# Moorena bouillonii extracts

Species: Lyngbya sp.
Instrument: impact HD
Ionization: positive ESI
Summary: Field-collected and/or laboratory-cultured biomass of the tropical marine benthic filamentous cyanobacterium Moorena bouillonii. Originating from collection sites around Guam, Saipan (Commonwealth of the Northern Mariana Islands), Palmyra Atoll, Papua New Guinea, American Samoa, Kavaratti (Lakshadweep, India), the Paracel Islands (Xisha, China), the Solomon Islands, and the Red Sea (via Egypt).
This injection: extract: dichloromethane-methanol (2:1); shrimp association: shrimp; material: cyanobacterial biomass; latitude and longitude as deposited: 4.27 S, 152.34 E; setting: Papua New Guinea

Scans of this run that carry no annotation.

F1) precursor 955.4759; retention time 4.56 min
488.2269/100.0%
490.2237/63.2%
406.2212/38.0%
489.2300/26.2%
408.2186/25.0%
452.2498/17.8%
491.2269/14.4%
407.2251/10.2%
492.2215/9.6%
370.2432/8.7%
454.2471/7.0%
409.2208/5.3%
453.2533/4.6%
410.2162/3.1%
371.2462/2.3%
493.2286/2.2%
372.2401/1.6%
455.2511/1.4%

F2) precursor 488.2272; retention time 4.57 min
406.2208/100.0%
370.2429/76.6%
408.2181/63.8%
407.2243/27.5%
372.2410/22.0%
371.2463/17.1%
409.2214/10.7%
452.2487/7.3%
410.2161/6.2%
488.2267/5.1%
373.2437/3.8%
454.2467/2.4%
334.2648/2.0%
453.2521/1.6%

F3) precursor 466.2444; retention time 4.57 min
406.2208/100.0%
370.2428/71.1%
408.2186/66.1%
434.2162/40.3%
407.2242/25.6%
436.2148/24.6%
398.2390/23.8%
372.2404/19.9%
162.0902/18.9%
371.2464/17.8%
435.2204/11.7%
409.2207/9.8%
102.0622/8.6%
144.0779/6.8%
400.2379/6.1%
466.2445/6.1%
399.2409/5.5%
410.2167/4.6%
437.2149/4.1%
392.2039/3.2%
373.2419/2.9%
130.0606/2.5%

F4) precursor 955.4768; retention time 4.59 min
488.2269/100.0%
490.2243/60.1%
406.2208/43.3%
408.2184/27.6%
489.2306/22.7%
452.2493/18.6%
491.2270/16.7%
407.2249/9.1%
492.2237/9.0%
370.2434/8.4%
454.2465/6.1%
453.2527/4.9%
409.2206/4.8%
493.2291/3.4%
372.2414/3.2%
410.2176/2.9%
371.2468/2.1%
455.2471/1.5%

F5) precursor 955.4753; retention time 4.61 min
488.2278/100.0%
406.2203/55.6%
490.2250/53.6%
408.2194/28.8%
489.2289/28.3%
452.2493/27.4%
407.2219/14.8%
491.2251/12.8%
492.2224/10.5%
370.2437/8.9%
453.2516/7.5%
454.2481/6.8%
493.2338/5.9%
410.2196/4.2%
409.2224/3.6%
455.2495/3.4%
372.2374/2.8%
371.2471/2.6%
494.2322/1.5%
373.2308/1.4%
577.2263/1.3%

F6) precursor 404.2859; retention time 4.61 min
404.2858/100.0%
402.3254/64.4%
370.2455/26.1%
105.0400/18.9%
308.2847/18.8%
371.2470/14.1%
334.3004/10.5%
147.0916/9.6%
249.1115/8.8%
95.0563/7.9%
342.2720/7.5%
109.0732/6.9%

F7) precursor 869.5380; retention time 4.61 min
488.2275/100.0%
490.2240/83.7%
406.2206/66.5%
408.2177/34.7%
452.2485/29.5%
489.2271/22.8%
491.2313/17.0%
407.2240/16.1%
402.3289/16.0%
370.2418/15.8%
454.2445/8.5%
453.2565/8.4%
409.2241/8.2%
492.2217/7.2%
372.2381/5.7%
487.1805/5.3%
410.2138/5.1%
493.2331/4.6%
400.2734/4.1%
404.3363/3.9%
371.2411/3.9%
867.5104/3.8%

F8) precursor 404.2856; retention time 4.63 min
404.2870/100.0%
402.3258/48.0%
105.0426/28.2%
327.1660/19.3%
249.1117/12.4%
155.0646/10.6%
308.2830/9.7%
402.2858/8.2%
147.0967/7.6%
297.2103/7.6%
250.1212/6.9%
149.1090/6.1%

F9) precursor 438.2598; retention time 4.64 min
438.2604/100.0%
167.9722/26.1%
100.0828/19.7%
186.0984/9.9%
436.3205/9.2%
436.2606/7.8%
185.1105/5.3%
159.0610/5.0%
173.1128/4.8%
345.1399/4.6%

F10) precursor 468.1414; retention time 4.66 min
105.0415/100.0%
468.1399/28.2%
364.0718/24.5%
350.2968/19.8%
301.1487/17.0%
223.0947/11.5%
406.2221/11.0%
370.2445/10.0%
408.2213/8.5%
106.0439/8.3%
302.1502/8.0%
432.3013/7.2%
260.0060/6.0%
117.0424/5.9%
407.2234/5.8%
167.9704/5.7%
351.2990/5.4%
365.0746/5.3%
372.2529/4.9%
286.0244/4.7%
386.2755/4.7%
398.2377/4.4%

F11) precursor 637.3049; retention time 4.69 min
581.2414/100.0%
525.1795/37.3%
582.2438/34.4%
393.0781/33.0%
637.3060/30.0%
337.0146/26.9%
526.1788/12.6%
469.1115/7.8%
147.0938/6.4%
583.2462/6.2%
394.0800/6.1%
239.0301/4.2%
338.0146/3.6%
189.1442/3.3%
635.2918/2.6%
161.1094/2.4%
552.2714/2.4%
635.4001/2.3%
470.1180/2.1%
83.0174/2.0%
635.2519/1.9%
295.0985/1.8%

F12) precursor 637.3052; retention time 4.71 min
581.2414/100.0%
525.1769/39.9%
337.0141/37.9%
393.0792/37.3%
582.2440/34.6%
637.3050/30.9%
526.1803/12.3%
147.0934/8.2%
469.1138/6.9%
394.0826/6.7%
583.2456/6.4%
338.0164/5.7%
239.0314/4.8%
295.0974/2.5%
83.0186/2.4%
470.1179/2.2%
527.1873/2.2%
189.1444/2.1%
355.0276/1.7%
635.3903/1.5%
339.0178/1.4%
240.0354/1.4%

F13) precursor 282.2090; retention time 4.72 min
282.2096/100.0%
134.0715/72.4%
211.1170/14.5%
210.1080/8.4%
135.0734/7.3%
170.0728/2.8%
130.0963/2.7%

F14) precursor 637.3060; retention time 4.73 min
581.2415/100.0%
525.1776/42.4%
393.0792/37.4%
582.2452/34.4%
337.0142/33.9%
637.3056/27.3%
526.1810/12.9%
469.1114/9.5%
147.0934/7.4%
394.0823/6.7%
583.2484/5.8%
239.0316/5.2%
338.0188/4.7%
470.1175/2.5%
527.1824/2.4%
295.0973/2.3%
83.0170/1.9%
189.1439/1.6%
148.0958/1.4%
227.0288/1.4%
162.9937/1.3%
355.0258/1.2%

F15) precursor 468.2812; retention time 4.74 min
350.2961/100.0%
351.3004/21.1%
432.3023/13.5%
386.2738/6.2%
105.0406/4.3%
433.3074/2.7%
352.3008/2.3%
336.2776/2.1%
364.0772/1.8%
117.0422/1.8%
388.2715/1.5%
372.2591/1.1%
434.3083/1.1%

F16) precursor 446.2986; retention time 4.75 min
350.2960/100.0%
378.2927/37.7%
351.3008/22.4%
386.2733/15.5%
379.2963/7.7%
336.2809/6.1%
387.2813/5.2%
414.2697/5.1%
410.3188/5.0%
162.0909/5.0%
352.3029/4.1%
388.2759/3.9%
102.0626/3.8%
318.2699/3.2%
372.2584/3.2%
123.0915/2.9%
156.0773/2.1%
415.2708/2.0%
117.0438/1.7%
416.2589/1.7%
169.0805/1.6%
337.2776/1.5%

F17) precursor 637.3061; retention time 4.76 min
581.2420/100.0%
525.1775/42.4%
393.0794/36.9%
337.0145/35.5%
582.2456/35.4%
637.3058/28.8%
526.1815/12.2%
147.0936/6.9%
469.1144/6.8%
583.2475/6.8%
394.0818/6.7%
338.0168/4.7%
239.0326/4.0%
295.0976/3.5%
527.1790/2.7%
162.9933/2.2%
470.1183/2.1%
83.0166/1.7%
260.9788/1.5%
413.0493/1.1%
189.1441/1.0%
161.1086/1.0%

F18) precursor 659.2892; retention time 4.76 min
659.2883/100.0%
583.2512/2.7%
657.4066/2.4%
391.1565/1.5%
656.4014/1.3%
117.0414/1.2%
656.3491/1.0%
221.0791/0.8%

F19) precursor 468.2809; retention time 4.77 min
350.2961/100.0%
351.2998/28.4%
432.3029/12.2%
386.2736/10.4%
433.3060/3.9%
388.2699/3.3%
352.3047/3.2%
387.2806/2.6%
372.2519/2.4%
117.0423/2.3%
105.0414/2.3%
336.2825/2.2%
370.2415/1.7%
468.2866/1.7%
406.2137/1.5%
362.2966/1.0%

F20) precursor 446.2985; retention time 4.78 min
350.2962/100.0%
378.2897/44.7%
386.2734/24.1%
351.3000/20.2%
162.0899/11.4%
379.2979/9.5%
414.2737/7.9%
102.0616/7.3%
387.2758/6.5%
336.2795/5.6%
388.2758/5.2%
380.2987/4.3%
95.0556/4.0%
415.2678/3.2%
144.0773/3.0%

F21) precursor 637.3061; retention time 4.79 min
581.2421/100.0%
525.1782/43.0%
393.0802/39.9%
337.0142/36.4%
582.2460/34.8%
637.3048/29.9%
526.1803/11.9%
147.0934/9.3%
469.1130/8.7%
583.2483/6.1%
239.0317/5.9%
394.0821/5.7%
338.0183/5.2%
527.1841/2.5%
189.1438/2.2%
295.0979/1.9%
470.1156/1.7%
584.2505/1.6%
148.0960/1.3%
635.4008/1.2%
283.0965/1.2%
411.0879/1.1%

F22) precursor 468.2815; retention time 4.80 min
350.2965/100.0%
351.3003/24.9%
432.3059/10.9%
386.2772/6.1%
117.0433/3.0%
352.3059/2.9%
105.0408/2.9%
433.3138/1.8%
387.2786/1.6%
388.2734/1.6%
430.1667/1.2%
370.2431/1.2%

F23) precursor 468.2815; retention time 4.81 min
350.2965/100.0%
351.3004/22.1%
432.2992/10.7%
352.3009/3.8%
433.3043/2.2%
386.2786/1.8%
105.0409/1.6%
370.2451/1.4%
102.0608/1.3%
117.0415/1.2%
430.1715/1.1%
143.0699/1.0%

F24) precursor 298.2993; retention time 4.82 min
298.2984/100.0%
228.2151/54.5%
229.2185/8.5%
296.2825/5.9%
88.0438/3.5%
109.0724/3.4%
72.0099/3.0%
97.0345/3.0%
95.0557/3.0%
139.0887/2.5%
142.0995/2.5%
105.0410/2.3%
128.0816/2.2%
102.0608/2.1%
111.0557/2.1%
184.1491/2.1%

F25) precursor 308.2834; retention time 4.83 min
228.2157/100.0%
229.2198/11.2%
72.0103/6.3%
308.2820/4.0%
156.1139/3.4%
102.0624/2.9%
88.0467/2.8%
218.8516/1.9%
306.1546/1.8%
116.0800/1.7%

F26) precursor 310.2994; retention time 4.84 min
228.2159/100.0%
310.2994/15.6%
229.2190/14.0%
102.0624/3.7%
88.0442/3.4%
116.0799/2.1%
83.0540/1.2%
72.0119/1.0%
230.2206/1.0%

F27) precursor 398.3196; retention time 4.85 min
338.2956/100.0%
366.2913/39.8%
339.2993/28.9%
162.0902/10.0%
367.2962/8.3%
324.2790/6.8%
135.0916/3.0%
144.0797/3.0%
102.0618/2.9%
130.0579/2.7%
398.3196/2.5%
340.3019/2.4%
83.0526/2.3%
70.0314/1.8%
121.0742/1.8%
133.0759/1.8%
113.0558/1.8%
368.2978/1.7%

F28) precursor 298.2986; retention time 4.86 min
298.2988/100.0%
228.2169/38.2%
296.2835/15.4%
109.0737/9.5%
229.2188/9.4%
81.0383/7.8%
283.0184/6.1%
135.0929/5.9%
107.0563/5.3%

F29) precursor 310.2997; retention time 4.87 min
228.2158/100.0%
310.2990/15.2%
229.2192/13.0%
88.0448/5.0%
102.0624/4.2%
116.0800/1.7%
130.0978/1.1%
83.0542/1.1%

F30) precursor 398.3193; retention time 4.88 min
338.2955/100.0%
366.2921/35.0%
339.2982/21.1%
162.0904/7.8%
367.2921/7.1%
324.2809/3.4%
102.0628/3.1%
398.3179/2.9%
340.3061/2.1%
144.0776/1.9%
306.2653/1.7%
70.0333/1.5%
368.2976/1.4%
98.0299/1.3%
156.0791/1.3%

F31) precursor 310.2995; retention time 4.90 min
228.2158/100.0%
229.2191/13.2%
310.2997/13.2%
88.0447/4.0%
102.0621/3.2%
116.0800/1.3%
230.2224/1.0%

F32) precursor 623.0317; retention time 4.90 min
623.0312/100.0%
540.0037/85.6%
477.9846/32.0%
558.0145/27.1%
475.9888/19.4%
393.9629/18.5%
455.9823/17.2%
413.9713/12.9%
415.9655/11.4%
331.9444/10.0%
541.0058/9.9%
351.9511/6.4%
457.9776/5.9%
289.9317/5.6%
290.9157/4.3%
353.9471/4.0%
395.9573/3.9%
373.9561/3.5%

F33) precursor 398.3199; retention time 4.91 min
338.2952/100.0%
366.2922/43.8%
339.2984/26.6%
367.2987/10.4%
162.0897/10.1%
102.0624/5.5%
144.0775/5.5%
156.0807/4.7%
340.3018/3.3%
398.3145/2.6%
97.0344/2.5%
70.0317/2.5%
133.0762/2.2%
231.0998/1.7%
95.0539/1.7%
131.0426/1.6%
133.9445/1.6%
93.0403/1.5%
130.0605/1.5%
324.2799/1.4%
131.0650/1.4%
149.1071/1.3%

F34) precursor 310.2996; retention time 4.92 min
228.2159/100.0%
310.2997/14.3%
229.2191/12.9%
102.0625/4.3%
88.0450/3.4%
116.0800/1.5%
230.2219/1.4%
130.0967/1.0%

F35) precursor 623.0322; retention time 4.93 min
623.0312/100.0%
540.0044/84.2%
477.9855/30.9%
558.0150/27.6%
475.9901/17.8%
393.9634/17.4%
455.9837/14.2%
413.9709/11.1%
415.9662/10.8%
541.0056/9.2%
331.9446/9.1%
351.9509/6.7%
289.9311/6.5%
457.9797/5.1%
329.9487/3.7%

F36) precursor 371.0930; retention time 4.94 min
284.9967/100.0%
299.0513/39.1%
266.9858/29.2%
281.0374/20.9%
285.9964/17.2%
268.9760/16.3%
265.0060/14.7%
286.9944/14.7%
167.0324/13.9%
283.0117/13.6%
73.0121/11.3%
173.1117/10.7%
131.0586/7.4%
121.0748/7.3%
267.9838/6.9%
303.0019/6.5%
228.2139/6.2%
225.0271/6.0%
149.0196/5.9%
133.0735/5.8%
250.9499/5.8%
300.0581/5.7%

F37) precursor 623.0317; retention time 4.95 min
623.0320/100.0%
540.0043/89.2%
477.9858/33.8%
558.0155/27.8%
475.9897/20.7%
393.9635/20.4%
455.9825/17.9%
413.9708/12.6%
415.9654/11.4%
331.9435/9.8%
541.0078/9.0%
351.9517/7.9%
289.9323/5.4%
457.9792/5.0%
353.9463/4.5%
287.9344/4.1%
478.9832/4.0%
329.9492/3.9%
290.9144/3.8%
269.9240/3.5%

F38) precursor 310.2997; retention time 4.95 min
228.2160/100.0%
310.2987/16.2%
229.2193/12.9%
102.0625/3.2%
88.0447/2.4%
230.2238/1.5%
116.0798/1.1%

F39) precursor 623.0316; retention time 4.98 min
623.0317/100.0%
540.0039/91.0%
477.9854/36.2%
558.0155/29.7%
393.9635/20.1%
475.9897/19.1%
455.9827/18.1%
413.9709/13.1%
331.9449/12.6%
415.9660/12.2%
541.0072/10.6%
351.9510/8.1%
289.9312/6.3%
457.9796/5.1%
290.9148/4.4%
373.9584/4.2%
269.9232/4.2%
353.9481/4.0%
395.9607/3.9%
329.9488/3.9%
287.9355/3.8%

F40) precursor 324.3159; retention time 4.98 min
324.3164/100.0%
88.0818/21.7%
170.1335/18.3%
156.1182/16.3%
184.1492/16.0%
198.1655/13.5%
142.0977/7.6%
114.0634/7.0%
240.2144/6.9%
71.0527/6.8%
212.1830/5.8%
111.0889/5.2%
254.2337/5.1%
149.1104/4.8%
121.0778/4.5%
97.0699/4.4%
268.2505/4.0%
226.2020/3.9%
86.0284/3.8%
282.2661/3.6%
171.1384/3.6%
107.0569/3.5%

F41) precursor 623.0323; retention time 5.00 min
623.0322/100.0%
540.0039/89.5%
477.9850/35.3%
558.0150/28.7%
393.9642/20.8%
475.9899/20.3%
455.9833/17.7%
413.9706/12.3%
415.9661/12.1%
331.9437/11.7%
541.0066/9.5%
351.9510/8.0%
289.9316/6.7%
457.9791/5.4%
291.9254/4.3%
269.9229/4.3%
290.9164/4.0%
329.9472/3.9%
395.9607/3.8%
125.9659/3.7%
373.9575/3.7%
353.9470/3.5%

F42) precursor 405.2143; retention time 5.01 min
105.0411/100.0%
327.1635/62.2%
249.1125/42.3%
329.1424/27.1%
251.0909/22.4%
328.1679/13.6%
250.1153/9.3%
330.1519/6.0%
105.0061/5.8%
106.0445/4.9%
103.0242/4.1%
225.0764/4.0%
206.0904/3.3%
221.0817/3.1%
249.0867/3.0%
252.0925/2.9%
222.0853/2.4%

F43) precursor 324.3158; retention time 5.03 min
324.3160/100.0%
88.0812/22.4%
156.1156/15.9%
184.1488/14.4%
170.1311/13.9%
212.1809/9.9%
97.0713/9.6%
198.1658/8.3%
254.2342/8.2%
226.2012/7.8%
83.0539/6.9%
71.0523/5.9%
142.0975/5.9%
86.0287/5.9%
121.0745/5.8%
157.1192/5.6%
268.2473/5.4%
114.0630/4.5%
322.3023/4.2%
282.3008/4.0%
97.0363/4.0%
180.0755/4.0%

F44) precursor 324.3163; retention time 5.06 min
324.3146/100.0%
170.1327/22.9%
88.0819/19.7%
184.1487/17.4%
156.1149/16.7%
254.2334/10.0%
97.0703/9.5%
212.1822/8.7%
240.2135/8.3%
198.1663/7.1%
142.0986/6.6%
83.0543/6.1%
114.0652/5.9%
95.0554/5.3%
71.0537/5.3%
149.1088/4.8%
226.1973/4.6%
81.0383/4.6%
93.0406/4.1%
282.2679/3.5%
135.0931/3.5%
242.2310/3.4%

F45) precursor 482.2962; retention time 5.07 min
364.3128/100.0%
365.3155/30.9%
446.3181/17.2%
117.0426/6.8%
447.3233/6.0%
400.2894/6.0%
366.3181/3.8%
402.2874/1.6%
105.0411/1.5%
118.0458/1.5%
401.2943/1.3%
231.1010/1.1%
479.3441/1.0%

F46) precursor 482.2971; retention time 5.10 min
364.3127/100.0%
365.3169/27.8%
446.3188/14.1%
447.3239/3.5%
366.3188/3.1%
117.0431/2.5%
400.2905/2.4%

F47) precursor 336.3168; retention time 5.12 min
336.3156/100.0%
254.2327/17.8%
149.1093/14.1%
83.0541/13.3%
256.2502/11.8%
111.0525/9.6%
219.1945/9.1%
135.0905/9.0%
114.0641/9.0%
237.2067/8.9%
100.0466/8.6%
111.0885/7.8%
97.0721/7.3%
121.0730/6.8%
128.0804/6.6%
163.1266/6.3%
95.0556/6.1%
142.0996/6.0%
97.0359/5.2%
212.2210/5.1%
123.0915/4.9%
93.0400/4.8%

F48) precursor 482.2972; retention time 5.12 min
364.3128/100.0%
365.3153/23.1%
446.3184/13.0%
447.3241/4.1%
117.0430/2.8%
400.2892/2.7%
366.3194/2.0%

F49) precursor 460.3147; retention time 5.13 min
364.3129/100.0%
392.3090/39.7%
365.3154/23.9%
393.3130/8.9%
400.2919/7.8%
162.0902/7.5%
402.2879/4.8%
102.0613/4.6%
428.2877/4.5%
117.0420/4.2%
424.3376/3.7%
366.3181/3.4%
401.2941/3.4%
225.0259/3.1%
144.0780/2.5%
70.0307/2.3%
350.3013/2.2%
231.0983/1.7%
130.0610/1.7%
425.3438/1.6%
430.2874/1.6%
109.0716/1.3%

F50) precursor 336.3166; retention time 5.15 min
336.3163/100.0%
254.2315/22.0%
114.0641/18.5%
97.0714/15.8%
135.0925/12.0%
219.1932/11.2%
83.0534/11.0%
149.1091/9.4%
95.0551/8.4%
93.0390/8.2%
100.0467/8.1%
107.0577/8.0%
111.0891/7.3%
163.1247/6.6%
100.0831/6.5%
237.2036/6.4%
97.0345/6.2%
256.2463/6.2%
121.0741/5.6%
128.0800/5.5%
81.0375/5.4%
142.0979/5.2%

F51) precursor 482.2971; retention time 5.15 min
364.3131/100.0%
365.3155/25.3%
446.3184/16.5%
447.3220/5.3%
366.3188/4.6%
117.0424/3.7%
400.2898/1.8%
105.0419/1.7%
119.0586/1.2%

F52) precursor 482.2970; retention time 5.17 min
364.3130/100.0%
365.3160/24.6%
446.3187/14.3%
117.0435/3.6%
366.3171/3.4%
447.3223/3.3%

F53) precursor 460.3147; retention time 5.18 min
364.3128/100.0%
392.3074/50.4%
365.3146/26.1%
400.2880/12.8%
393.3131/12.5%
162.0901/10.3%
117.0425/5.7%
428.2867/4.3%
144.0768/4.2%
102.0621/4.1%
100.0826/3.7%
401.2956/3.5%
424.3326/3.2%
231.0986/2.6%
402.2825/2.5%
130.0601/2.3%
246.2167/2.3%
350.2901/2.3%
366.3177/2.2%
458.2877/2.2%
460.3088/1.9%
299.0506/1.9%

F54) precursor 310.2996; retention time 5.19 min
310.2989/100.0%
72.0108/38.8%
142.0989/13.7%
114.0644/11.6%
156.1154/11.2%
128.0810/10.4%
242.2323/9.7%
170.1336/7.1%
228.2158/6.1%
100.0464/5.3%
226.1981/4.4%
184.1487/4.0%
83.0538/3.6%
240.2155/3.4%
93.0388/3.2%
97.0718/3.0%
116.0799/3.0%
135.0919/2.9%
95.0557/2.9%
121.0738/2.9%
212.1836/2.8%
198.1656/2.7%

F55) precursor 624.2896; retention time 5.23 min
622.0287/100.0%
540.0035/11.6%
477.9855/4.4%
558.0147/3.7%
475.9897/2.6%
393.9633/2.5%
455.9824/2.1%
545.2527/1.9%
415.9661/1.6%
413.9696/1.5%
541.0073/1.4%
605.2756/1.3%
331.9439/1.2%
351.9520/1.0%

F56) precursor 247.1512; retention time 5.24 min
124.0611/100.0%
148.0636/37.5%
125.0651/10.2%
165.0908/8.2%
115.0260/5.4%

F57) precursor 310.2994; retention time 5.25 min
310.2990/100.0%
72.0109/43.1%
114.0640/17.4%
128.0808/16.1%
142.0982/15.6%
156.1155/9.5%
170.1330/7.3%
100.0467/7.0%
184.1499/5.7%
198.1659/4.4%
212.1829/3.1%
226.1991/2.9%
240.2178/2.8%
254.2327/2.7%
83.0541/2.7%
135.0914/2.1%
268.2859/2.1%
69.0351/1.9%
97.0712/1.9%
268.2503/1.8%
116.0789/1.7%
115.0663/1.5%

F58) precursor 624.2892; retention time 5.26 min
622.0291/100.0%
540.0044/11.5%
477.9854/4.2%
558.0149/3.6%
475.9898/2.6%
393.9634/2.3%
455.9829/2.2%
415.9672/1.5%
541.0056/1.5%
413.9706/1.5%
331.9443/1.3%
545.2525/1.1%
351.9505/1.1%

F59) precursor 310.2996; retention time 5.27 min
310.2993/100.0%
72.0111/49.8%
128.0814/17.6%
114.0639/17.3%
142.0985/15.3%
170.1331/8.9%
156.1153/8.6%
100.0473/4.9%
184.1499/4.6%
240.2153/4.2%
198.1663/4.1%
254.2332/3.2%
83.0543/3.0%
256.2504/2.9%
268.2856/2.9%
268.2505/2.8%
212.1834/2.8%
97.0713/2.5%
226.1979/2.3%
242.2322/2.3%
69.0352/1.8%
129.0850/1.7%

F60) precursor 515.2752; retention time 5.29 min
515.2748/100.0%
398.2760/17.8%
117.0431/6.7%
400.2691/5.4%
399.2768/4.6%
173.1117/3.6%
143.0585/3.2%
133.0758/2.9%
512.4954/2.9%
